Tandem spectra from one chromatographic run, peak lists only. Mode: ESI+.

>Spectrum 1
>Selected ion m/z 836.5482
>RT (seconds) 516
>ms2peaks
109.1038, 5
140.9631, 4
184.0737, 37
185.0727, 9
222.1140, 5
297.2558, 4
339.2755, 8
341.3065, 14
527.3312, 6
535.0789, 4
566.8792, 5
575.4965, 9
576.5135, 6
577.5171, 90
578.5210, 16
579.5094, 5
651.5359, 100
652.5390, 43
653.5473, 18
654.5547, 10
655.5569, 27
793.6489, 4
832.5667, 8
833.5798, 11
833.6945, 14
834.5231, 19
834.5782, 14
836.5491, 52

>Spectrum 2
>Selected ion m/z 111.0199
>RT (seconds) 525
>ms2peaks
77.9974, 15
78.9981, 18
87.0060, 13
88.0035, 38
96.0109, 27
97.0087, 100
97.0311, 7
98.0058, 30
99.0123, 14
100.0099, 27
105.0199, 6
106.0148, 22
108.0132, 14
109.0174, 51

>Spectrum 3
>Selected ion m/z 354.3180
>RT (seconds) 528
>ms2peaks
75.0258, 17
77.0074, 12
115.0703, 9
117.0716, 10
125.0287, 10
125.1338, 10
135.0751, 8
147.0820, 8
160.8109, 6
183.0507, 12
187.0334, 10
216.9235, 5
220.8676, 11
251.2662, 7
254.2892, 11
306.9945, 9
313.1962, 9
313.2906, 12
316.1005, 5
331.2701, 21
331.3087, 46
332.3088, 17
334.1059, 6
349.3138, 5
354.3168, 100

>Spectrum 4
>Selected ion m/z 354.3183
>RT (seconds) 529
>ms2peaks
76.9997, 13
93.0423, 13
99.0578, 8
125.1354, 13
131.0849, 6
147.0883, 7
158.9566, 7
172.0608, 6
174.7886, 9
174.8243, 9
181.0525, 12
181.0812, 7
184.0724, 13
195.1412, 10
216.9298, 8
220.9358, 13
240.8514, 7
288.9179, 7
304.1776, 10
308.8333, 7
313.2853, 7
316.0995, 15
324.2189, 11
331.3028, 67
331.9117, 10
332.3023, 16
350.1949, 7
354.3193, 100

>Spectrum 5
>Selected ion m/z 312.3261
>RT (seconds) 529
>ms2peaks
82.0637, 7
88.0759, 6
123.1169, 9
236.8779, 5
256.2613, 7
261.9978, 10
271.2759, 13
271.8600, 6
275.0924, 8
275.1159, 10
283.8661, 6
293.1045, 10
297.0973, 7
310.1281, 8
312.3258, 100

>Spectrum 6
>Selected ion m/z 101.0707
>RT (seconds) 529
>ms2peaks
98.0070, 37
101.0700, 100

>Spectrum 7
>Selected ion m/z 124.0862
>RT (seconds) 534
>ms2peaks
115.9633, 5
124.0856, 100

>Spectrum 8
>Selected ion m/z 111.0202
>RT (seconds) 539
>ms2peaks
79.9959, 15
86.8781, 25
87.0026, 83
87.8737, 21
88.0021, 50
88.1217, 12
96.0073, 53
97.0091, 82
97.0308, 29
100.0134, 61
101.0100, 35
106.0137, 100
109.0200, 53

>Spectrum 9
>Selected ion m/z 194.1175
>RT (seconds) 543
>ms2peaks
135.0417, 46
135.1102, 5
137.0271, 13
167.0726, 6
172.9764, 8
188.9954, 13
194.1152, 100

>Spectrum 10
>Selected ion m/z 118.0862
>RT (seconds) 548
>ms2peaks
103.9535, 5
118.0839, 100

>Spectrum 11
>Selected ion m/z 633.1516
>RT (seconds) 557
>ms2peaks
121.0278, 3
209.0049, 3
223.0251, 4
225.0363, 4
228.0509, 2
229.0089, 3
281.0552, 3
286.0117, 3
287.0152, 4
299.0543, 5
299.0852, 3
301.0656, 3
354.0716, 3
357.0065, 2
371.1089, 7
372.1180, 4
373.0849, 3
374.1156, 4
375.1166, 3
430.0843, 3
433.0584, 3
445.1138, 5
448.1248, 2
525.0098, 3
613.4724, 3
629.5630, 3
631.4426, 7
633.1523, 100

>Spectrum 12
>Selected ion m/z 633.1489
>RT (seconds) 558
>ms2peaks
158.9639, 4
180.9915, 5
223.0598, 5
224.0645, 3
225.0627, 7
227.0435, 6
241.0791, 4
252.9853, 3
278.6978, 3
285.0330, 5
287.0053, 6
299.0639, 12
301.0571, 3
306.1251, 4
355.0644, 8
357.0656, 7
358.0635, 3
371.1074, 7
373.0854, 6
432.2029, 3
461.9654, 3
470.9974, 5
517.1854, 4
528.3375, 3
622.9136, 6
630.4489, 4
631.5287, 4
633.1501, 100

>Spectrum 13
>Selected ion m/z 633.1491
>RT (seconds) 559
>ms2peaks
168.0627, 6
193.9985, 6
217.8500, 5
223.0594, 7
226.0310, 6
249.1044, 5
281.0538, 6
283.0407, 9
304.8062, 4
328.1067, 6
343.0211, 7
357.0545, 6
362.9317, 6
371.0948, 13
373.0922, 13
373.1334, 7
440.7754, 6
447.7059, 4
463.9955, 5
502.2723, 6
558.8378, 5
562.7339, 8
571.1597, 5
629.5228, 6
630.5652, 12
630.6235, 6
631.5557, 4
633.1501, 100

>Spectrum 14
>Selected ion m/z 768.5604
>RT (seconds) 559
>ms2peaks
86.0954, 11
91.0560, 7
119.0833, 8
127.1047, 5
164.0047, 5
184.0728, 100
185.0764, 5
191.8900, 8
204.1801, 6
341.3034, 27
423.2633, 6
449.3150, 6
483.3247, 7
575.8128, 7
623.4938, 6
627.5323, 54
627.7354, 6
628.5459, 23
628.8751, 7
629.5471, 15
631.5156, 6
631.5728, 7
725.4980, 7
726.5223, 6
765.5289, 6
766.3895, 5
766.5722, 21
768.5596, 66

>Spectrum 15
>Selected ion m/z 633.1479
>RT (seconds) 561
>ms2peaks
210.0039, 5
212.9195, 5
218.9213, 6
225.0519, 7
226.0620, 9
275.0934, 6
285.0401, 5
299.0749, 6
301.0504, 6
301.0760, 9
304.2174, 5
343.0099, 4
361.6800, 7
361.8007, 9
385.8289, 10
401.0266, 6
447.1182, 4
468.8249, 7
484.3751, 4
502.3718, 6
534.0397, 9
552.5778, 6
571.3721, 5
629.5856, 9
630.4677, 7
630.5542, 5
631.2017, 6
633.1509, 100

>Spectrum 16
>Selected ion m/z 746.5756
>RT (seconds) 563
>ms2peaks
136.1175, 5
151.1100, 6
159.1137, 5
168.0935, 5
184.0740, 100
185.0756, 20
210.1327, 5
308.2901, 12
315.1917, 7
341.3055, 8
361.2684, 10
423.1865, 5
577.5230, 23
601.8692, 5
603.4651, 7
603.5317, 35
604.5342, 16
605.5541, 86
606.5649, 46
607.5651, 8
611.5547, 6
743.5739, 6
743.6316, 8
744.2536, 5
744.5063, 8
744.5535, 24
744.5905, 15
746.5757, 65

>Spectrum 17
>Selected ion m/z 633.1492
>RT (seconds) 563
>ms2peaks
174.9311, 8
215.0602, 6
222.9977, 6
225.0426, 8
226.0590, 6
231.2094, 7
264.2668, 8
267.9994, 7
271.0873, 7
282.2820, 7
289.0058, 8
292.1750, 6
301.0598, 10
307.9995, 7
324.8023, 6
348.7973, 8
357.0667, 14
373.0605, 8
373.0975, 7
374.0877, 6
381.3874, 10
455.4637, 6
527.3486, 6
548.6552, 6
618.6470, 11
629.4761, 6
631.1543, 9
633.1473, 100

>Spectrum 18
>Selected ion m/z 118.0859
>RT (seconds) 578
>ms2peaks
76.9329, 7
118.0858, 100

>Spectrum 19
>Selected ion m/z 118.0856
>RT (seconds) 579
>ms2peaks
85.9403, 7
104.9321, 7
118.0876, 100

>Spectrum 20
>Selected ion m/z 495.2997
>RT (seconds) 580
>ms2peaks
80.9468, 1
118.9592, 2
158.9655, 1
184.0698, 1
242.8520, 2
242.9191, 1
256.9667, 1
259.9481, 1
280.8466, 1
285.9491, 1
306.9925, 1
315.9726, 1
338.1707, 1
343.9718, 1
378.8226, 1
378.8876, 1
387.9884, 1
397.9545, 1
411.6978, 1
415.2733, 1
424.8248, 1
451.6541, 1
453.0493, 1
473.4906, 1
473.7093, 1
491.4084, 1
493.5953, 1
495.3005, 100

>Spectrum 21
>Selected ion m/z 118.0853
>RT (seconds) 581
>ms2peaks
94.9423, 6
118.0860, 100

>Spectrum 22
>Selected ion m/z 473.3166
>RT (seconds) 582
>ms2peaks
146.9202, 4
167.0065, 5
173.0249, 5
179.0128, 8
209.0787, 4
249.0673, 45
250.0480, 5
256.9746, 5
270.0162, 3
284.8163, 5
299.1320, 7
305.1329, 39
306.1283, 11
307.1247, 4
324.9176, 7
361.1154, 5
361.1913, 100
362.1895, 10
368.7719, 5
391.7910, 3
417.2567, 24
418.2227, 4
418.2594, 7
424.9712, 5
447.9827, 5
471.3320, 4
473.3187, 74

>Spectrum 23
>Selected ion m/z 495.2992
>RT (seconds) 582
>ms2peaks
94.0737, 4
133.0828, 2
162.9958, 4
184.0715, 3
184.8879, 3
203.9396, 4
223.0203, 3
240.2451, 3
241.9440, 2
252.9493, 2
279.3133, 5
282.9691, 3
287.9920, 3
330.0253, 2
336.0706, 3
361.7069, 3
363.2004, 3
370.0971, 4
394.1979, 3
415.1911, 3
433.2040, 3
433.7924, 3
445.3113, 5
449.6895, 3
452.2379, 3
491.8274, 2
493.3683, 4
495.3000, 100

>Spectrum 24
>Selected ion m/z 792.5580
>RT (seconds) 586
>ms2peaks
184.0723, 69
185.0754, 14
186.0802, 3
265.2500, 3
267.2654, 4
341.3000, 4
352.2814, 3
603.5293, 3
604.5334, 5
605.4581, 5
605.5485, 100
606.5557, 40
607.5536, 15
788.6111, 12
789.6195, 14
789.6851, 4
790.5605, 28
792.5594, 7

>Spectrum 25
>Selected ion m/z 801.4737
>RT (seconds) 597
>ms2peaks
146.9796, 4
184.0736, 48
185.0736, 4
185.1162, 6
199.1336, 12
207.1078, 6
222.1159, 5
383.2408, 9
384.2466, 5
385.2850, 3
397.0192, 4
405.2259, 10
406.2321, 9
419.2341, 7
420.2417, 4
582.3593, 4
603.5353, 3
613.5830, 3
656.5557, 3
659.5934, 3
779.4970, 5
780.5085, 11
797.5095, 3
797.8732, 4
798.5416, 5
799.5582, 6
799.6069, 4
801.4775, 100

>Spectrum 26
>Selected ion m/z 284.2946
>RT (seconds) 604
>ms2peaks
90.9758, 6
150.1349, 6
190.9855, 7
208.8794, 5
233.8979, 6
236.8797, 6
238.1128, 4
238.8842, 9
239.9167, 7
243.8747, 8
244.8801, 3
259.8910, 24
260.9470, 8
266.2818, 6
279.9095, 6
284.2968, 100

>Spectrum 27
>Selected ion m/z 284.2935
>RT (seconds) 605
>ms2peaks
115.9653, 14
116.9764, 11
117.9596, 8
126.9644, 8
195.1735, 8
202.8530, 6
203.8846, 9
215.8904, 7
218.8886, 9
225.1123, 12
226.8922, 9
228.8706, 12
238.8750, 9
238.9128, 5
243.8944, 10
257.9084, 9
261.8948, 36
262.8938, 12
263.8954, 10
266.2849, 9
279.8898, 10
284.2964, 100

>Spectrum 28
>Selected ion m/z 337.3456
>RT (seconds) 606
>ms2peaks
81.0699, 10
113.1288, 8
142.9950, 10
152.9968, 10
170.0957, 6
204.8689, 19
233.0796, 6
236.9004, 9
243.8942, 8
267.1515, 9
279.2274, 6
312.1416, 12
335.1515, 5
335.2165, 14
337.3458, 100

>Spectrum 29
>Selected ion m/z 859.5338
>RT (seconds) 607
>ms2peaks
131.0836, 8
175.1139, 10
184.0712, 64
187.1436, 7
189.9875, 8
203.1787, 19
207.9966, 59
267.0026, 10
283.0202, 43
284.0084, 13
287.2479, 9
313.2308, 9
313.2782, 28
552.2990, 8
599.4998, 100
600.5159, 51
601.5065, 19
602.5295, 17
603.5341, 67
604.5480, 13
652.5526, 9
673.5181, 17
673.6158, 11
675.5092, 9
675.6412, 10
856.4905, 11
857.5200, 11
859.5312, 38

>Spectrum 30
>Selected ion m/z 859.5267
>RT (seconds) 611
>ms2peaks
120.9678, 13
146.9800, 9
155.0093, 12
184.0712, 53
193.1450, 9
208.0010, 31
269.2361, 11
283.0174, 32
313.2771, 12
361.2787, 11
599.4969, 100
600.5107, 46
601.5151, 20
602.5166, 12
603.5386, 37
604.5323, 19
617.5193, 10
652.5521, 8
673.5230, 15
673.5992, 15
674.5334, 8
677.5515, 11
856.4856, 13
856.5229, 11
856.5901, 10
857.4667, 8
857.5161, 14
859.5355, 30

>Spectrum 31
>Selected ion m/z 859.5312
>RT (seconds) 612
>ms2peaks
85.1024, 8
99.0862, 9
121.1028, 11
130.0378, 9
184.0735, 77
203.1796, 8
205.0847, 10
207.9993, 26
283.0192, 30
305.9790, 12
313.2774, 11
346.0000, 8
375.2375, 9
579.4810, 10
592.0540, 9
599.4057, 10
599.5010, 100
600.5018, 41
601.4976, 14
603.5327, 38
604.5348, 20
651.5460, 25
673.5995, 8
673.6278, 9
775.5312, 11
797.5280, 8
857.5024, 10
859.5209, 79

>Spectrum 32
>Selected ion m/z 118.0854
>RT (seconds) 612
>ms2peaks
79.0168, 4
118.0843, 100

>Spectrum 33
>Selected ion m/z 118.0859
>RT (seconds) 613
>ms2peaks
74.9370, 7
118.0863, 100

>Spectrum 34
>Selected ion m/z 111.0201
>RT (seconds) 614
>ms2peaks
78.9925, 12
86.9971, 8
88.0051, 44
92.9969, 11
97.0105, 100
98.0076, 30
98.9637, 11
99.0021, 7
100.0120, 24
106.0123, 21
107.0124, 13
109.0170, 12
111.0223, 19

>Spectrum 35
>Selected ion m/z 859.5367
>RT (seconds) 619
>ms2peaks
125.0954, 6
129.0721, 6
161.1296, 7
184.0743, 60
203.1769, 6
207.9944, 31
239.2372, 8
283.0157, 39
313.2472, 9
313.2726, 21
341.2841, 8
415.2160, 9
577.5209, 9
599.5034, 100
600.5143, 42
601.5151, 38
602.5206, 14
603.5358, 40
604.5372, 15
652.5447, 6
673.5027, 8
674.6035, 8
679.5683, 9
722.5875, 6
856.4820, 12
856.7045, 7
857.5043, 14
859.5245, 37

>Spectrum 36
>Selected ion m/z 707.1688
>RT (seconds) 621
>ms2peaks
84.0864, 7
112.1205, 5
125.0691, 6
137.0321, 6
184.0721, 36
185.0731, 14
186.0828, 7
215.0256, 8
216.1061, 5
237.8939, 6
301.0550, 7
339.2875, 5
355.0589, 5
371.0891, 6
492.0131, 7
528.4919, 6
562.5447, 6
564.5259, 8
564.7631, 7
566.5132, 6
703.5175, 5
703.5676, 6
704.2292, 9
704.5500, 14
704.5878, 11
705.4949, 7
705.5670, 6
707.1669, 100

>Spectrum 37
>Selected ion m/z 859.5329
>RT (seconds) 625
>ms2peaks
120.9654, 12
137.1292, 7
145.0989, 7
184.0706, 41
189.1598, 6
207.9959, 28
209.0015, 7
283.0184, 46
284.0173, 10
313.2751, 24
405.2433, 11
564.7014, 8
575.4926, 7
597.4894, 10
598.5028, 8
599.5051, 100
600.5029, 40
601.5231, 8
603.5311, 60
650.5962, 6
655.5549, 8
675.6403, 8
769.4720, 7
771.4882, 7
855.6441, 6
856.4983, 6
857.4883, 6
859.5317, 48

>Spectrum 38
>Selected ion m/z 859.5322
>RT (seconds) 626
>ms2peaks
119.0855, 8
177.1671, 7
184.0733, 52
185.1331, 6
207.9990, 31
239.2405, 8
248.2534, 8
274.0880, 6
283.0192, 40
299.2466, 8
305.9810, 6
313.2730, 22
575.4968, 6
577.5146, 19
597.5034, 7
599.5031, 100
600.5076, 31
601.5146, 9
602.5154, 9
603.5388, 48
604.5351, 8
655.5817, 6
673.5104, 7
674.5345, 9
856.3901, 6
856.4773, 11
857.7015, 8
859.5303, 18

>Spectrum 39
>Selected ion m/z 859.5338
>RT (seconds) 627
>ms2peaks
109.1020, 9
143.0893, 7
154.9058, 7
184.0743, 53
207.9986, 44
283.0185, 31
313.2760, 22
314.2775, 15
353.2884, 6
415.2336, 9
577.5272, 8
597.4990, 9
598.4880, 7
599.5032, 100
600.5089, 45
601.5099, 13
602.5182, 14
603.5335, 49
604.5276, 19
605.5532, 9
673.5337, 11
674.5071, 7
675.6327, 8
676.6299, 9
856.4978, 11
856.6746, 10
857.4703, 7
859.5284, 43

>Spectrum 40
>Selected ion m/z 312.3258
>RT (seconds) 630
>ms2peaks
93.0382, 11
103.0388, 11
151.0411, 7
158.9669, 9
184.8891, 9
198.9974, 12
244.8550, 8
251.9543, 10
275.0987, 7
278.1819, 8
292.1145, 9
294.3096, 7
295.2244, 5
296.0636, 8
309.7737, 4
310.3477, 8
312.3229, 100

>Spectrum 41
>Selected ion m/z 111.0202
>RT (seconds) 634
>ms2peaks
88.0040, 38
91.0043, 18
96.8747, 18
97.0094, 100
97.0403, 34
97.1302, 11
98.0044, 32
98.8749, 23
98.9206, 8
99.9954, 18
100.0130, 16
106.0136, 76
109.0201, 24

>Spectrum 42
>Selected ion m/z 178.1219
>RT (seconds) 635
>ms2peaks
121.0625, 7
178.1237, 100

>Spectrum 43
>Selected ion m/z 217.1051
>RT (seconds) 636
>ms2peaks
113.9571, 11
140.9429, 8
149.0182, 13
188.0891, 6
192.9380, 11
217.1041, 100

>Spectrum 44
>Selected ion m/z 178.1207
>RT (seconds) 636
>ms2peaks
77.0026, 12
101.0013, 6
124.0730, 7
136.0808, 10
136.9224, 6
155.9308, 4
178.1216, 100

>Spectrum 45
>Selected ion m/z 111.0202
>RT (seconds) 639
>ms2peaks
87.0076, 35
88.0061, 66
88.0246, 10
96.0101, 27
97.0094, 100
98.0058, 16
100.0121, 42
106.0158, 62
107.9712, 7
109.0177, 14

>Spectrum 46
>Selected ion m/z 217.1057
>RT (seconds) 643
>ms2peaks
127.0120, 8
135.0638, 12
201.1076, 11
217.1054, 100

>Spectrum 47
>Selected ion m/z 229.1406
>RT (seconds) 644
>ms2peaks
116.0485, 13
145.1140, 9
148.0896, 24
156.9650, 9
168.1320, 9
183.1182, 6
184.8820, 14
229.1383, 100

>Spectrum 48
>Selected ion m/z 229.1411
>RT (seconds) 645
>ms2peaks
148.0659, 5
149.0908, 6
176.1043, 6
182.8980, 6
183.9808, 5
186.9807, 9
187.9678, 5
188.8726, 5
207.9711, 7
211.1347, 9
229.1405, 100

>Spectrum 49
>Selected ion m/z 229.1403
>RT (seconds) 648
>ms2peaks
107.0625, 11
123.1146, 6
124.1063, 7
134.9995, 7
142.9917, 6
180.9122, 5
188.0811, 7
229.1427, 100

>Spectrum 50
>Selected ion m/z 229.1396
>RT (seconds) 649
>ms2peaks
107.0587, 7
119.9757, 5
122.9687, 9
143.9866, 4
145.9530, 9
153.0453, 7
160.9129, 8
164.8997, 8
182.9692, 6
184.8861, 5
186.2197, 19
187.1002, 7
195.1037, 7
229.1411, 100

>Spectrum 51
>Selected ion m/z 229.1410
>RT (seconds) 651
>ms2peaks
102.9435, 10
141.9825, 8
162.9042, 9
184.8852, 14
188.1081, 9
210.1508, 10
229.1446, 100

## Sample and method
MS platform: maXis
Run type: pooled QC
Title: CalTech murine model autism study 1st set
